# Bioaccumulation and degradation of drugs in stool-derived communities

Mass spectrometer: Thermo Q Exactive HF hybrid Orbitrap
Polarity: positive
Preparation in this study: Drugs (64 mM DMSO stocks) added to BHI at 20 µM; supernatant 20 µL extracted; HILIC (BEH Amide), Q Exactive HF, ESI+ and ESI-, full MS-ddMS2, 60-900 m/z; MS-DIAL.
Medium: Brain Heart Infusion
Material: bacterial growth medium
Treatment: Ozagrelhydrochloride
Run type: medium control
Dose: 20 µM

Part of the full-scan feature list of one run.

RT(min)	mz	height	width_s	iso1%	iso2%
0.34	210.1964	4.7e6	1	-	-
0.34	185.1648	4.1e6	1	-	-
0.34	167.1543	3.7e6	1	-	-
0.34	116.1071	3.2e6	1	-	-
0.34	142.9620	3.0e6	2	15	16
0.34	72.0813	3.0e6	14	-	-
0.34	233.9148	2.9e6	1	-	-
0.34	159.1492	2.8e6	1	-	-
0.34	235.9130	2.7e6	1	-	-
0.34	140.9617	2.3e6	2	-	-
0.34	157.1336	2.2e6	1	-	-
0.34	145.9792	1.8e6	1	-	-
0.34	88.0760	1.6e6	1	-	-
0.34	182.1652	1.4e6	1	-	-
0.34	155.1179	1.4e6	1	-	-
0.34	144.1383	1.2e6	1	-	-
0.34	87.0044	1.1e6	1	-	-
0.34	130.0975	1.0e6	1	-	-
0.34	141.9521	8.6e5	2	-	-
0.34	212.0740	7.8e5	2	-	-
0.34	462.7271	7.6e5	2	34	-
0.34	156.1495	7.5e5	2	-	-
0.34	238.2277	7.1e5	1	-	-
0.34	115.1231	7.0e5	1	-	-
0.34	96.0808	6.5e5	1	-	-
0.34	118.1228	5.9e5	2	-	-
0.34	70.0656	5.2e5	4	-	-
0.34	116.0820	5.1e5	1	-	-
0.34	147.0125	4.6e5	2	-	-
0.34	99.0109	4.4e5	2	-	-
0.34	146.9467	4.2e5	2	-	-
0.34	127.0978	4.2e5	1	-	-
0.34	125.1074	3.8e5	1	-	-
0.34	363.8008	3.5e5	1	-	-
0.34	285.8934	4.0e6	2	-	-
0.34	326.9201	3.3e6	3	-	-
0.34	336.8024	3.2e6	1	-	-
0.34	464.7227	3.0e6	1	18	21
0.34	118.0653	2.8e6	8	-	-
0.34	505.7491	2.6e6	1	-	-
0.34	303.9040	2.2e6	1	-	-
0.34	142.9591	2.1e6	2	-	-
0.34	111.9685	1.9e6	1	-	-
0.34	180.1594	1.9e6	4	-	-
0.34	157.9738	1.9e6	1	-	-
0.34	405.8241	1.8e6	3	-	-
0.34	72.9376	1.7e6	2	-	-
0.34	407.8244	1.7e6	2	-	-
0.34	364.7975	1.7e6	2	14	85
0.34	357.8231	1.5e6	2	-	-
0.34	145.9543	1.5e6	2	-	-
0.34	128.9509	1.4e6	2	-	-
0.34	313.1435	1.4e6	14	21	-
0.34	107.0705	1.4e6	4	-	-
0.34	286.8913	1.3e6	2	-	-
0.34	116.9720	1.1e6	1	-	-
0.34	100.9325	1.0e6	2	-	-
0.34	318.8867	9.1e5	3	-	-
0.34	327.9180	9.0e5	3	-	-
0.34	130.9665	8.1e5	2	-	-
0.34	291.8844	8.1e5	2	-	-
0.34	95.9737	7.6e5	1	-	-
0.34	309.8952	7.5e5	1	-	-
0.34	147.9774	6.8e5	1	-	-
0.34	334.8072	6.6e5	1	-	-
0.34	98.9617	6.6e5	2	-	-
0.34	327.0080	6.3e5	4	-	-
0.34	279.1590	6.0e5	4	-	-
0.34	141.9889	5.8e5	2	-	-
0.34	114.9644	5.5e5	1	-	-
0.34	282.8834	5.4e5	1	-	-
0.34	368.7939	5.4e5	1	-	-
0.34	137.9878	5.3e5	5	-	-
0.34	314.8496	5.2e5	2	-	-
0.34	112.9561	5.1e5	1	-	-
0.34	362.8022	5.0e5	1	-	-
0.34	96.9615	4.9e5	2	-	-
0.34	304.9024	4.9e5	2	-	-
0.34	163.9650	4.8e5	2	-	-
0.34	118.9431	4.3e5	1	-	-
0.34	141.9267	4.3e5	1	-	-
0.34	115.9794	4.3e5	1	-	-
0.34	118.9675	4.2e5	2	-	-
0.34	100.9571	4.2e5	1	-	-
0.34	338.8035	4.1e5	2	-	-
0.34	143.9809	4.0e5	4	-	-
0.34	233.1117	3.9e5	1	-	-
0.34	71.9714	3.8e5	2	-	-
0.34	190.9781	3.6e5	4	-	-
0.34	146.9732	3.6e5	2	-	-
0.34	82.2278	3.5e5	2	-	-
0.34	141.9292	3.4e5	2	-	-
0.34	623.6842	3.3e5	2	-	-
0.35	140.9958	3.1e6	6	6	35
0.35	166.0975	1.9e6	3	-	-
0.35	141.9833	1.9e6	6	-	-
0.35	199.1886	1.1e6	15	-	-
0.35	332.9110	1.0e6	3	-	-
0.35	377.8291	7.8e5	2	-	-
0.35	177.9796	6.8e5	1	-	-
0.35	313.9289	6.0e5	3	-	-
0.35	202.9960	5.2e5	6	-	-
0.35	125.9724	4.7e5	8	-	-
0.35	108.5178	3.8e5	2	-	-
0.35	135.1016	3.8e5	3	-	-
0.35	160.9645	3.8e5	3	-	-
0.35	299.9126	3.3e5	2	-	-
0.35	536.1653	1.0e6	2	-	-
0.35	207.1240	5.8e5	4	-	-
0.35	400.8452	4.9e5	3	-	-
0.35	692.3452	4.0e5	2	-	-
0.36	589.3968	3.4e6	2	37	10
0.36	680.4805	1.2e6	2	52	-
0.36	433.8191	1.2e6	3	-	-
0.36	188.9786	9.1e5	6	-	-
0.36	708.5115	8.6e5	2	-	-
0.36	663.4534	6.5e5	3	44	-
0.36	181.9931	4.1e5	7	-	-
0.36	302.9161	4.0e5	2	-	-
0.36	654.3313	3.9e5	2	-	-
0.37	182.9760	8.5e5	7	-	-
0.37	137.0000	7.7e5	6	-	-
0.37	490.1918	5.7e5	2	-	-
0.37	183.0297	5.5e5	5	-	-
0.37	419.3155	3.5e5	4	-	-
0.37	125.0711	2.0e6	4	-	-
0.37	477.3648	1.6e6	2	-	-
0.37	488.1939	1.0e6	2	-	-
0.37	171.1492	9.0e5	14	-	-
0.37	201.9910	8.5e5	4	-	-
0.37	325.2012	7.8e5	2	-	-
0.37	374.2536	5.9e5	2	-	-
0.37	228.0074	4.9e5	6	-	-
0.37	209.9459	4.6e5	3	-	-
0.37	565.5668	4.0e5	4	-	-
0.37	218.1540	3.5e5	4	-	-
0.38	351.2352	3.4e6	2	24	-
0.38	60.0449	2.5e6	4	-	-
0.38	338.3417	2.0e6	2	23	-
0.38	87.0445	1.9e6	2	-	-
0.38	205.1436	1.8e6	2	-	-
0.38	358.2013	1.7e6	1	-	-
0.38	605.3921	1.2e6	2	40	-
0.38	367.2301	1.2e6	2	-	-
0.38	220.1697	9.3e5	2	-	-
0.38	230.1750	7.4e5	2	-	-
0.38	158.1540	6.1e5	5	-	-
0.38	288.1805	4.4e5	2	-	-
0.38	195.1381	4.1e5	3	-	-
0.38	378.2125	4.0e5	2	-	-
0.38	185.9833	3.9e5	7	-	-
0.38	537.5353	3.8e5	4	-	-
0.39	179.1543	2.0e6	2	-	-
0.39	213.1387	2.0e6	2	-	-
0.39	155.1179	1.2e6	2	-	-
0.39	239.1277	7.7e5	2	-	-
0.39	188.1283	7.3e5	2	-	-
0.39	393.2199	6.1e5	2	-	-
0.39	304.2020	4.9e5	2	-	-
0.39	163.0754	4.1e5	2	-	-
0.39	220.1333	3.4e5	2	-	-
0.39	559.1653	3.4e6	2	31	14
0.39	600.1919	3.1e6	2	36	28
0.39	172.9564	2.9e6	2	-	-
0.39	426.2302	2.0e6	2	-	-
0.39	130.0500	2.0e6	2	-	-
0.39	454.2617	1.9e6	2	30	-
0.39	381.2976	1.8e6	2	-	-
0.39	359.3157	1.8e6	2	-	-
0.39	500.2671	1.7e6	2	-	-
0.39	248.1477	1.6e6	2	-	-
0.39	188.0005	1.1e6	2	-	-
0.39	226.0120	1.1e6	6	-	-
0.39	175.1190	9.5e5	4	-	-
0.39	178.1227	9.1e5	2	-	-
0.39	64.0163	7.9e5	3	-	-
0.39	213.9829	7.5e5	2	-	-
0.39	217.1071	7.2e5	3	-	-
0.39	147.1127	7.1e5	6	-	-
0.39	199.9753	6.7e5	2	-	-
0.39	165.1388	6.2e5	2	-	-
0.39	502.2675	5.0e5	2	-	-
0.39	457.2453	4.0e5	2	-	-
0.39	181.0145	3.9e5	4	-	-
0.39	598.1968	3.7e5	2	-	-
0.40	211.0866	4.6e6	2	14	-
0.40	531.1341	4.3e6	2	29	17
0.40	331.2844	4.1e6	2	20	-
0.40	572.1606	3.7e6	2	26	27
0.40	234.1321	2.8e6	2	24	-
0.40	369.2460	1.8e6	2	-	-
0.40	472.2357	1.6e6	2	-	-
0.40	250.1648	1.5e6	2	-	-
0.40	135.0917	1.4e6	2	-	-
0.40	313.2738	1.1e6	2	-	-
0.40	391.2922	9.3e5	2	-	-
0.40	174.9534	8.8e5	2	-	-
0.40	151.1230	8.0e5	2	-	-
0.40	376.3422	7.8e5	2	-	-
0.40	529.1390	4.6e5	2	-	-
0.40	131.9299	4.3e5	2	-	-
0.40	317.2183	3.9e5	2	-	-
0.41	222.1853	3.6e6	3	17	-
0.41	355.2843	3.5e6	2	-	-
0.41	345.2636	3.2e6	2	-	-
0.41	373.2950	2.9e6	2	-	-
0.41	207.0864	1.5e6	2	-	-
0.41	401.2403	1.4e6	2	-	-
0.41	348.3110	1.4e6	2	-	-
0.41	341.9238	4.6e5	13	-	-
0.41	281.1385	3.5e6	2	-	-
0.41	311.1853	2.6e6	2	-	-
0.41	473.2649	2.1e6	2	-	-
0.41	149.1173	1.6e6	1	-	-
0.41	91.0546	1.6e6	2	-	-
0.41	105.0702	1.6e6	2	-	-
0.41	135.0805	1.5e6	1	-	-
0.41	229.1336	1.5e6	2	-	-
0.41	209.1649	1.4e6	1	-	-
0.41	146.0601	1.2e6	1	-	-
0.41	150.0914	9.8e5	3	-	-
0.41	228.1958	8.6e5	2	-	-
0.41	262.0745	6.9e5	3	-	-
0.41	186.1489	5.4e5	3	-	-
0.41	260.1491	5.2e5	2	-	-
0.41	318.1912	4.3e5	3	-	-
0.41	255.1591	4.3e5	3	-	-
0.42	231.0933	3.7e6	1	-	-
0.42	207.1856	3.4e6	2	-	-
0.42	151.0754	3.0e6	1	-	-
0.42	138.0914	3.0e6	2	-	-
0.42	135.1017	2.8e6	2	-	-
0.42	181.9883	2.6e6	7	-	-
0.42	422.3476	2.3e6	2	-	-
0.42	170.1176	2.0e6	2	-	-
0.42	241.1697	1.9e6	2	-	-
0.42	184.1332	1.8e6	2	-	-
0.42	195.1493	1.7e6	2	-	-
0.42	218.1175	1.6e6	1	-	-
0.42	230.1175	1.6e6	2	-	-
0.42	182.1176	1.6e6	3	-	-
0.42	219.1128	1.6e6	2	-	-
0.42	194.1176	1.5e6	2	-	-
0.42	102.0552	1.4e6	3	-	-
0.42	267.1703	1.3e6	2	-	-
0.42	242.2841	1.3e6	1	-	-
0.42	251.1853	1.2e6	2	-	-
0.42	215.1178	1.2e6	2	-	-
0.42	97.0651	1.1e6	2	-	-
0.42	208.0968	9.8e5	2	-	-
0.42	164.1071	9.5e5	3	-	-
0.42	169.9773	9.3e5	8	-	-
0.42	243.1493	9.0e5	1	-	-
0.42	343.2227	8.6e5	2	-	-
0.42	89.0601	8.5e5	8	-	-
0.42	115.0755	8.4e5	2	-	-
0.42	174.0914	8.3e5	2	-	-
0.42	184.0968	8.3e5	2	-	-
0.42	148.0758	8.3e5	2	-	-
0.42	336.2017	8.2e5	2	-	-
0.42	201.1023	7.7e5	2	-	-
0.42	193.0972	7.7e5	4	-	-
0.42	242.1387	7.7e5	2	-	-
0.42	236.1282	7.6e5	2	-	-
0.42	278.1598	7.1e5	2	-	-
0.42	148.0604	7.1e5	8	-	-
0.42	246.1126	7.1e5	2	-	-
0.42	182.9775	7.0e5	4	-	-
0.42	116.1072	6.9e5	2	-	-
0.42	172.1332	6.7e5	2	-	-
0.42	95.0859	6.5e5	2	-	-
0.42	142.1226	6.3e5	3	-	-
0.42	99.0444	6.2e5	2	-	-
0.42	222.1123	6.1e5	2	-	-
0.42	221.1284	5.9e5	2	-	-
0.42	324.2017	5.9e5	2	-	-
0.42	206.0812	5.7e5	2	-	-
0.42	169.0859	5.6e5	3	-	-
0.42	356.1969	5.2e5	2	-	-
0.42	183.0319	5.1e5	3	-	-
0.42	202.1227	5.1e5	14	-	-
0.42	229.1435	5.0e5	4	-	-
0.42	162.0914	4.8e5	2	-	-
0.42	240.1229	4.7e5	5	-	-
0.42	141.0910	4.7e5	4	-	-
0.42	101.0600	4.7e5	3	-	-
0.42	246.1700	4.6e5	2	-	-
0.42	200.1070	4.3e5	2	-	-
0.42	234.1601	4.2e5	3	-	-
0.42	139.0754	4.0e5	4	-	-
0.42	152.9949	3.9e5	6	-	-
0.42	185.0921	3.7e5	8	-	-
0.42	192.1382	3.6e5	9	-	-
0.43	88.1125	4.2e6	10	-	-
0.43	181.1335	4.0e6	2	12	-
0.43	200.9958	3.9e6	12	-	-
0.43	227.1754	3.6e6	2	-	-
0.43	111.0205	3.3e6	6	-	-
0.43	213.1597	3.2e6	2	-	-
0.43	430.2006	3.1e6	2	-	-
0.43	231.1124	3.0e6	2	-	-
0.43	116.1436	2.9e6	2	-	-
0.43	210.1125	2.8e6	5	-	-
0.43	368.1268	2.7e6	2	-	-
0.43	224.0117	2.6e6	6	-	-
0.43	359.8187	2.6e6	2	-	-
0.43	393.1219	2.3e6	2	-	-
0.43	110.5221	2.1e6	3	-	-
0.43	207.1128	2.0e6	2	-	-
0.43	354.1112	1.9e6	2	-	-
0.43	223.9884	1.8e6	13	-	-
0.43	95.0607	1.8e6	2	-	-
0.43	193.1336	1.8e6	2	-	-
0.43	274.2741	1.8e6	2	-	-
0.43	179.1179	1.7e6	3	-	-
0.43	285.8936	1.7e6	2	-	-
0.43	178.0862	1.7e6	2	-	-
0.43	168.1020	1.7e6	7	-	-
0.43	256.1593	1.7e6	2	-	-
0.43	356.2543	1.6e6	2	-	-
0.43	453.3070	1.6e6	2	-	-
0.43	166.0975	1.5e6	2	-	-
0.43	112.0182	1.5e6	3	-	-
0.43	261.1598	1.5e6	2	-	-
0.43	196.1333	1.4e6	3	-	-
0.43	166.1227	1.3e6	2	-	-
0.43	209.1285	1.3e6	9	-	-
0.43	130.1591	1.3e6	2	-	-
0.43	120.0446	1.3e6	4	-	-
0.43	253.1546	1.2e6	2	-	-
0.43	405.8242	1.2e6	2	-	-
0.43	342.1813	1.2e6	2	-	-
0.43	140.0707	1.2e6	3	-	-
0.43	350.1001	1.1e6	2	-	-
0.43	305.2184	1.1e6	2	-	-
0.43	418.2334	1.1e6	2	-	-
0.43	301.2123	1.1e6	2	-	-
0.43	246.8623	1.1e6	2	-	-
0.43	311.0688	1.0e6	2	-	-
0.43	450.3792	1.0e6	2	-	-
0.43	136.0758	1.0e6	4	-	-
0.43	183.1492	9.9e5	2	-	-
0.43	223.1442	9.7e5	2	-	-
0.43	332.9110	9.5e5	2	-	-
0.43	241.0970	9.1e5	2	-	-
0.43	219.1744	9.1e5	1	-	-
0.43	212.1414	9.1e5	1	-	-
0.43	247.1442	8.4e5	2	-	-
0.43	190.0862	8.4e5	2	-	-
0.43	317.2075	7.7e5	2	-	-
0.43	407.8247	7.6e5	2	-	-
0.43	65.0061	7.4e5	3	-	-
0.43	186.1125	7.4e5	4	-	-
0.43	340.1660	7.2e5	2	-	-
0.43	290.1597	7.0e5	2	-	-
0.43	160.0969	6.8e5	2	-	-
0.43	318.7923	6.7e5	2	-	-
0.43	191.1179	6.6e5	3	-	-
0.43	224.1281	6.6e5	5	-	-
0.43	129.9587	6.5e5	7	-	-
0.43	259.1443	6.2e5	2	-	-
0.43	175.0866	6.1e5	3	-	-
0.43	109.5218	6.0e5	3	-	-
0.43	183.1016	6.0e5	2	-	-
0.43	83.0608	5.9e5	4	-	-
0.43	208.1332	5.9e5	3	-	-
0.43	286.8920	5.9e5	2	-	-
0.43	218.1023	5.6e5	2	-	-
0.43	176.0707	5.5e5	2	-	-
0.43	235.1078	5.5e5	2	-	-
0.43	182.9390	5.4e5	6	-	-
0.43	291.8847	5.4e5	2	-	-
0.43	196.0480	5.4e5	3	-	-
0.43	505.7496	5.2e5	2	-	-
0.43	194.0813	5.1e5	2	-	-
0.43	163.0866	5.0e5	8	-	-
0.43	233.1284	4.9e5	4	-	-
0.43	237.1598	4.9e5	2	-	-
0.43	195.1226	4.8e5	5	-	-
0.43	179.0816	4.7e5	2	-	-
0.43	124.0394	4.6e5	5	-	-
0.43	205.0172	4.5e5	2	-	-
0.43	249.1235	4.2e5	4	-	-
0.43	251.1391	3.8e5	2	-	-
0.43	134.0602	3.7e5	2	-	-
0.43	235.1442	3.6e5	3	-	-
0.43	386.0799	3.5e6	2	-	-
0.43	326.9202	2.7e6	2	-	-
0.43	164.0706	2.5e6	7	-	-
0.43	433.8192	1.9e6	2	-	-
0.43	158.0812	1.6e6	9	-	-
0.43	354.2385	1.3e6	2	-	-
0.43	532.0098	1.2e6	1	-	-
0.43	327.9183	1.0e6	2	-	-
0.43	88.0761	1.0e6	5	-	-
0.43	177.1022	9.0e5	3	-	-
0.43	122.0602	7.6e5	2	-	-
0.43	61.2815	7.5e5	2	-	-
0.43	340.2232	7.4e5	2	-	-
0.43	364.7977	6.0e5	2	-	-
